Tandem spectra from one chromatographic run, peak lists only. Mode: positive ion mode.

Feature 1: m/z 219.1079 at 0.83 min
BIG PEAKS [> 40 %] | 217.1048
MID-SIZE PEAKS [10–40 %] | 167.0173, 172.0587, 191.0572, 193.1284, 219.1059
SMALL PEAKS [≤ 10 %] | 125.9849, 153.0144, 168.7982, 172.0956, 173.0812, 173.1243, 186.9232, 187.0787, 190.1292

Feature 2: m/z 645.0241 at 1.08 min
BIG PEAKS [> 40 %] | 272.8749, 357.8888, 371.0923, 420.8849, 466.9076, 472.9963, 492.8810, 503.7681, 613.4740, 618.0082, 645.0208
MID-SIZE PEAKS [10–40 %] | 553.0851, 585.9449

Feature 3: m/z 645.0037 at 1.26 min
BIG PEAKS [> 40 %] | 115.0308, 145.1030, 284.8820, 398.8728, 454.8002, 467.1670, 529.4410, 548.9847, 621.6572
MID-SIZE PEAKS [10–40 %] | 297.0021, 505.9701, 539.8722, 583.0209

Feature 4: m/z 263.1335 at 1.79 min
BIG PEAKS [> 40 %] | 261.1298
MID-SIZE PEAKS [10–40 %] | 263.1362
SMALL PEAKS [≤ 10 %] | 254.7817

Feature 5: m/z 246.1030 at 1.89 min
BIG PEAKS [> 40 %] | 191.0240, 216.0958, 223.0364, 246.1037

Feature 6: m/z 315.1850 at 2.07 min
BIG PEAKS [> 40 %] | 103.0380, 279.1432
MID-SIZE PEAKS [10–40 %] | 87.0425, 88.0467, 131.0738, 147.0663, 148.0678, 163.0973, 191.0954, 235.1147, 287.2122, 297.1537
SMALL PEAKS [≤ 10 %] | 90.0642, 104.0435, 105.0385, 110.0606, 122.0770, 125.0704, 133.0647, 149.0735, 158.9093, 166.1155, 170.9152, 174.8995, 175.0955, 193.0948, 232.9395, 239.1488, 244.0145, 244.9280, 280.1375, 281.8730, 292.9756, 297.2183, 307.9063, 313.0599

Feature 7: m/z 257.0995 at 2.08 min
BIG PEAKS [> 40 %] | 257.1002
MID-SIZE PEAKS [10–40 %] | 195.1443, 197.0788
SMALL PEAKS [≤ 10 %] | 178.9688, 182.9165, 184.1138, 190.9653, 207.0876, 211.9415, 216.1525, 232.9240, 233.8918, 235.0500, 239.1003, 239.1465, 240.1564

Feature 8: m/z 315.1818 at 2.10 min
BIG PEAKS [> 40 %] | 89.0619, 103.0389, 147.0650, 279.1429
MID-SIZE PEAKS [10–40 %] | 175.0960, 191.0910, 239.1458, 280.1516, 297.1555, 298.1583
SMALL PEAKS [≤ 10 %] | 87.0454, 103.0785, 104.0425, 119.0689, 121.0471, 141.0009, 149.0086, 149.0716, 151.0951, 157.0848, 161.0204, 163.0934, 173.0125, 177.1134, 192.0960, 203.0195, 207.9482, 209.1018, 210.9032, 212.0843, 221.1449, 235.1162, 239.1257, 240.9367, 251.0951, 279.1086

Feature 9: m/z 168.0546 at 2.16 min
BIG PEAKS [> 40 %] | 168.0545
MID-SIZE PEAKS [10–40 %] | 126.0441, 139.0521
SMALL PEAKS [≤ 10 %] | 84.9612, 102.9754, 113.0354, 117.0367, 120.9722, 125.0698, 126.9718, 135.0495, 138.9151, 139.0772, 139.9802, 143.9956, 144.9591, 145.9614, 146.0435, 148.0404, 148.1573, 151.0242, 155.0466, 162.0042, 163.0247

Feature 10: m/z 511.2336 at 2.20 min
BIG PEAKS [> 40 %] | 511.2330
MID-SIZE PEAKS [10–40 %] | 349.1860, 490.5443, 495.2310, 509.2084
SMALL PEAKS [≤ 10 %] | 80.9464, 125.0910, 175.0906, 211.2018, 248.0993, 279.1400, 281.9013, 316.0742, 321.1226, 329.1974, 341.2961, 349.1479, 367.0865, 376.9716, 380.9940, 393.2094, 396.1920, 397.0421, 403.0890, 450.8373, 456.9674, 464.1225, 469.4167, 473.2518, 493.1399, 493.1891, 497.2139, 498.5426, 501.9818, 506.0896, 508.5170

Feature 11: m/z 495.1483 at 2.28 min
BIG PEAKS [> 40 %] | 495.1495
SMALL PEAKS [≤ 10 %] | 151.1486, 232.0637, 233.1182, 243.1254, 305.8607, 310.0683, 325.0717, 340.2345, 349.1788, 356.8593, 375.1870, 376.2005, 389.8907, 396.2175, 400.9958, 406.2676, 413.2147, 415.0934, 415.1957, 429.2332, 445.0675, 476.0588, 477.3010, 489.1006, 492.2356, 493.1312

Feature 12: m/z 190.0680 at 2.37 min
BIG PEAKS [> 40 %] | 190.0667
MID-SIZE PEAKS [10–40 %] | 121.9663, 126.0428, 146.0632, 156.9914, 161.0657
SMALL PEAKS [≤ 10 %] | 90.9857, 122.0967, 128.1414, 129.0940, 133.9780, 139.0576, 140.0283, 143.0012, 145.0201, 145.9619, 146.0185, 146.0406, 147.0571, 155.0426, 159.0815, 160.8806, 166.9802

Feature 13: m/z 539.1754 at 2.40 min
BIG PEAKS [> 40 %] | 539.1752
SMALL PEAKS [≤ 10 %] | 84.0771, 133.0853, 135.0728, 142.9357, 181.0598, 185.1386, 195.0261, 203.0145, 205.1423, 283.1224, 292.0482, 295.9571, 331.2101, 338.0911, 340.0687, 341.2352, 373.2348, 405.0644, 419.2053, 421.2385, 437.2326, 454.9422, 458.8166, 466.2206, 471.0883, 482.9883, 504.1203, 507.5019, 512.2360, 513.1010, 517.1061, 522.1759, 526.2415, 536.2000, 537.2050

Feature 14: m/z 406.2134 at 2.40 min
BIG PEAKS [> 40 %] | 84.0819, 391.2773
MID-SIZE PEAKS [10–40 %] | 85.0840, 87.0462, 99.9576, 131.0714, 175.1535, 181.1311, 182.9794, 191.0729, 194.0168, 195.0966, 200.1420, 204.1201, 225.0097, 245.1660, 246.1673, 253.1413, 263.1713, 264.1846, 265.0808, 291.1652, 292.1726, 293.1235, 309.1830, 310.9074, 319.0983, 333.1574, 345.4163, 348.1764, 351.2071, 387.2428, 389.1779, 391.1870, 403.7657, 404.3039

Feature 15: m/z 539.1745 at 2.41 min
BIG PEAKS [> 40 %] | 539.1732
MID-SIZE PEAKS [10–40 %] | 140.0658, 439.2442
SMALL PEAKS [≤ 10 %] | 124.9978, 138.0409, 142.9379, 175.0960, 194.9533, 203.9713, 219.0176, 243.1214, 246.1530, 264.0746, 275.1031, 300.2057, 305.1593, 309.0754, 317.0812, 335.1594, 340.9375, 349.0312, 371.2122, 397.0027, 419.2260, 420.2344, 428.0207, 429.1478, 436.2208, 437.2396, 440.2434, 455.9789, 468.7607, 494.8020, 523.2620, 536.3038, 537.1453

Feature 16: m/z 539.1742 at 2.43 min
BIG PEAKS [> 40 %] | 539.1738
MID-SIZE PEAKS [10–40 %] | 419.2232
SMALL PEAKS [≤ 10 %] | 125.0005, 137.0649, 194.9557, 196.0615, 196.8933, 211.0509, 239.0578, 265.9336, 274.9653, 283.1098, 301.0502, 306.8738, 308.8776, 308.9972, 309.1186, 360.0944, 361.0141, 364.1591, 384.1006, 401.0459, 418.3074, 420.2268, 421.2414, 432.7305, 437.2354, 444.9575, 489.0714, 489.4770, 494.1508, 505.8992, 519.9211, 523.2452, 527.7567, 537.1530

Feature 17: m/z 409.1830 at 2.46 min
BIG PEAKS [> 40 %] | 407.1900, 409.1836

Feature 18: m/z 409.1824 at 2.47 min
BIG PEAKS [> 40 %] | 407.1891, 409.1826
MID-SIZE PEAKS [10–40 %] | 349.1826

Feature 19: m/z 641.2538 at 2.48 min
BIG PEAKS [> 40 %] | 371.2273
MID-SIZE PEAKS [10–40 %] | 89.0593, 133.0857, 156.0118, 271.0329, 372.2329
SMALL PEAKS [≤ 10 %] | 177.1124, 373.2351

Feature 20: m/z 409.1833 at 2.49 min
BIG PEAKS [> 40 %] | 407.1888
MID-SIZE PEAKS [10–40 %] | 349.1824, 409.1875

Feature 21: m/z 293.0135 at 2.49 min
BIG PEAKS [> 40 %] | 293.0108
MID-SIZE PEAKS [10–40 %] | 170.9439, 285.1820
SMALL PEAKS [≤ 10 %] | 79.0522, 161.0696, 162.9824, 183.9881, 186.0561, 202.1025, 225.0039, 225.0769, 226.9615, 277.1295, 287.1434, 291.1813

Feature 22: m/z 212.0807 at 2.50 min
BIG PEAKS [> 40 %] | 212.0789
MID-SIZE PEAKS [10–40 %] | 97.8805, 127.0935, 151.0768, 152.0620, 161.0646, 181.0579, 183.0804, 189.9996
SMALL PEAKS [≤ 10 %] | 92.0480, 114.9689, 133.0182, 135.0045, 139.0506, 148.0555, 161.0008, 163.0332, 165.9545, 168.0507, 182.0388, 188.0245, 189.0453, 190.0721, 191.0545, 205.0206, 207.0520

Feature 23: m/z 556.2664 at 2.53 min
BIG PEAKS [> 40 %] | 476.3070
MID-SIZE PEAKS [10–40 %] | 133.0490, 220.0012, 264.0866, 351.0589, 445.9998, 459.2784, 478.3090, 481.2612, 498.9784, 510.2153, 537.2758, 540.3214, 550.1934
SMALL PEAKS [≤ 10 %] | 133.0817, 144.0820, 183.0756, 211.0416, 235.1175, 265.0983, 280.0801, 306.1031, 311.1403, 315.0680, 329.9990, 392.1732, 393.0756, 401.1464, 456.9325, 460.2845, 465.0240, 476.2111, 477.3054, 518.3116, 519.1529, 554.1712

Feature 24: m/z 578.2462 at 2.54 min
BIG PEAKS [> 40 %] | 481.2640
MID-SIZE PEAKS [10–40 %] | 482.2608
SMALL PEAKS [≤ 10 %] | 156.0108, 204.0643, 249.1024, 251.0859, 277.0989, 314.9996, 347.1143, 428.8480, 443.0037, 448.1725, 461.1003, 479.1316, 479.2103, 483.2730, 484.2958, 501.0204, 505.1856, 544.0693, 553.8751, 563.3484, 569.5317, 576.3107

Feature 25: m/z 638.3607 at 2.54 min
BIG PEAKS [> 40 %] | 133.0840, 459.2822, 638.3528
MID-SIZE PEAKS [10–40 %] | 89.0588, 126.0533, 177.1109, 380.2546, 415.2664, 460.2845, 481.2649, 513.1160
SMALL PEAKS [≤ 10 %] | 84.0411, 87.0421, 184.1182, 207.0296, 209.1261, 234.0551, 253.0807, 260.9185, 264.1660, 270.0909, 277.1025, 303.0409, 311.2655, 327.2100, 328.0948, 346.1448, 371.2270, 421.8958, 461.2882, 476.5689, 506.0210, 618.3292, 619.2188, 625.2922, 635.2509

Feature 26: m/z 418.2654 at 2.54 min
BIG PEAKS [> 40 %] | 103.0389, 103.0776, 191.0868, 363.1675, 399.1797, 416.2058, 418.2675
MID-SIZE PEAKS [10–40 %] | 104.0405, 133.0809, 147.0619, 156.0649, 165.1117, 190.0900, 203.1074, 207.1295, 219.1295, 225.0246, 235.1107, 269.1607, 271.0293, 276.0262, 283.1724, 285.8810, 287.0646, 295.1764, 312.9039, 323.1725, 327.2049, 342.1669, 353.9962, 354.1736, 354.2015, 384.1472, 416.0663, 416.1300, 416.2899

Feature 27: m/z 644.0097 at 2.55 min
BIG PEAKS [> 40 %] | 481.2655
MID-SIZE PEAKS [10–40 %] | 114.0594, 145.0619, 225.0924, 281.1094, 288.1506, 384.9686, 394.1909, 406.8898, 417.1671, 437.2361, 457.9860, 466.8659, 482.2516, 523.2625, 527.2939, 535.1301, 543.0952, 546.1015, 557.6934, 567.7979, 586.0848, 597.0557, 605.9657, 625.2855, 626.2987, 630.2678, 640.3769, 641.3250, 642.3114, 642.3639
SMALL PEAKS [≤ 10 %] | 145.9366, 251.0880, 343.7546, 361.0364, 451.0299

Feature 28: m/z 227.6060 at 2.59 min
BIG PEAKS [> 40 %] | 161.0643, 163.0266, 205.0907, 207.0534
MID-SIZE PEAKS [10–40 %] | 139.0518, 145.0148, 177.0431, 181.0361, 183.0795, 189.0420, 225.0655
SMALL PEAKS [≤ 10 %] | 93.1143, 100.9910, 143.0603, 148.0543, 152.0603, 171.0362, 174.0702, 175.0700, 179.0225, 180.0923, 187.0305, 205.0395, 206.0916, 208.0598

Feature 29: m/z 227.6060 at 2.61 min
BIG PEAKS [> 40 %] | 161.0639, 163.0262, 183.0770, 189.0430, 205.0909, 207.0515
MID-SIZE PEAKS [10–40 %] | 145.0186, 152.0546, 181.0421, 183.0233, 187.0282, 190.0491, 206.0908
SMALL PEAKS [≤ 10 %] | 129.0815, 133.1083, 157.9906, 159.9679, 160.0837, 160.9537, 161.0134, 171.0307, 174.0633, 180.0991, 204.9655, 205.0048, 208.0570, 215.0569, 219.0849

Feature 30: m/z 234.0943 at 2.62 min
BIG PEAKS [> 40 %] | 234.0945
MID-SIZE PEAKS [10–40 %] | 161.0660, 174.0722, 183.0803
SMALL PEAKS [≤ 10 %] | 111.0462, 116.0660, 118.9991, 139.0505, 148.0564, 157.0402, 159.0373, 163.0299, 164.0303, 172.9444, 176.9873, 177.0594, 178.9986, 182.0600, 190.0629, 192.9610, 193.0471, 194.0830, 196.0736, 197.0145, 198.9931, 203.0716, 205.0882, 207.0444, 211.0363, 212.0827, 231.2383

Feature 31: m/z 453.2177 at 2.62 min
BIG PEAKS [> 40 %] | 451.2150
MID-SIZE PEAKS [10–40 %] | 393.2096
SMALL PEAKS [≤ 10 %] | 453.2151

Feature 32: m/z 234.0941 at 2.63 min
BIG PEAKS [> 40 %] | 234.0948
MID-SIZE PEAKS [10–40 %] | 161.0650
SMALL PEAKS [≤ 10 %] | 79.0618, 116.9661, 123.1178, 125.0911, 133.0340, 147.0386, 168.9085, 170.9784, 174.0737, 182.0723, 189.1384, 194.9421, 195.0509, 205.0456, 205.0923, 207.0566

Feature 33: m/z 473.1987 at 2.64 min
BIG PEAKS [> 40 %] | 473.1975
SMALL PEAKS [≤ 10 %] | 129.0503, 147.0651, 154.0559, 165.0490, 177.1084, 193.0417, 195.0593, 207.0680, 233.0500, 261.0111, 261.1301, 267.1483, 271.1051, 302.0576, 306.0471, 333.6656, 345.0144, 345.1454, 349.1564, 362.4456, 371.2383, 405.0951, 405.2036, 406.2148, 407.1717, 411.0903, 413.1358, 425.1853, 433.2001, 433.2223, 457.1991, 458.0906, 459.2931, 471.1604, 471.2478

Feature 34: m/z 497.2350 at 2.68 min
BIG PEAKS [> 40 %] | 495.2409, 497.2363

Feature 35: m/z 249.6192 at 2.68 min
BIG PEAKS [> 40 %] | 207.0551, 227.1044
MID-SIZE PEAKS [10–40 %] | 161.0654, 163.0279, 181.0381, 183.0773, 189.0442, 205.0925, 233.0719
SMALL PEAKS [≤ 10 %] | 89.0606, 115.0788, 124.9893, 126.0477, 139.0512, 145.0157, 148.0564, 157.9357, 164.0324, 174.0746, 182.0388, 196.0849, 205.0359, 219.0785, 225.0640, 240.1111

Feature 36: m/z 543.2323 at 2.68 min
BIG PEAKS [> 40 %] | 497.2280
MID-SIZE PEAKS [10–40 %] | 233.0698, 277.1005, 498.2260
SMALL PEAKS [≤ 10 %] | 189.0410, 207.0525, 251.0745, 303.1097, 321.1233, 370.7213, 416.2477, 450.1260, 453.1928, 459.1790, 541.2338

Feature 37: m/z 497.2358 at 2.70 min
BIG PEAKS [> 40 %] | 495.2414, 497.2368
SMALL PEAKS [≤ 10 %] | 437.2364

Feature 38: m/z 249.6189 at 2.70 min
BIG PEAKS [> 40 %] | 207.0535, 227.1023
MID-SIZE PEAKS [10–40 %] | 145.0175, 148.0615, 161.0654, 163.0293, 174.0716, 183.0795, 189.0444, 196.0917, 205.0926, 218.0982, 233.0700
SMALL PEAKS [≤ 10 %] | 130.0422, 135.0341, 138.0468, 139.0516, 143.0002, 147.1546, 153.0775, 166.9781, 176.2023, 184.0296, 187.0281, 188.9637, 193.0275, 204.0798, 205.1279, 206.9095, 215.0192, 215.0595, 226.0942, 231.0606, 233.7405

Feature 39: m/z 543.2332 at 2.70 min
BIG PEAKS [> 40 %] | 497.2286
MID-SIZE PEAKS [10–40 %] | 251.0774, 277.0975, 498.2263, 541.2852
SMALL PEAKS [≤ 10 %] | 128.0394, 189.0472, 233.0717, 259.0815, 347.1337, 362.0646, 364.9919, 410.1805, 445.1315, 453.2009, 482.2678, 497.1835, 499.2256, 541.1570

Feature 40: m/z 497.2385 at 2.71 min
BIG PEAKS [> 40 %] | 495.2409
MID-SIZE PEAKS [10–40 %] | 437.2361
SMALL PEAKS [≤ 10 %] | 497.2411

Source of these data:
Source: Homo sapiens
Mass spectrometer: maXis impact HD
Sample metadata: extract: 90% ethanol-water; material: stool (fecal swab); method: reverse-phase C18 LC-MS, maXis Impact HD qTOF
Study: American Gut Phase 1 - Metabolomics
Repository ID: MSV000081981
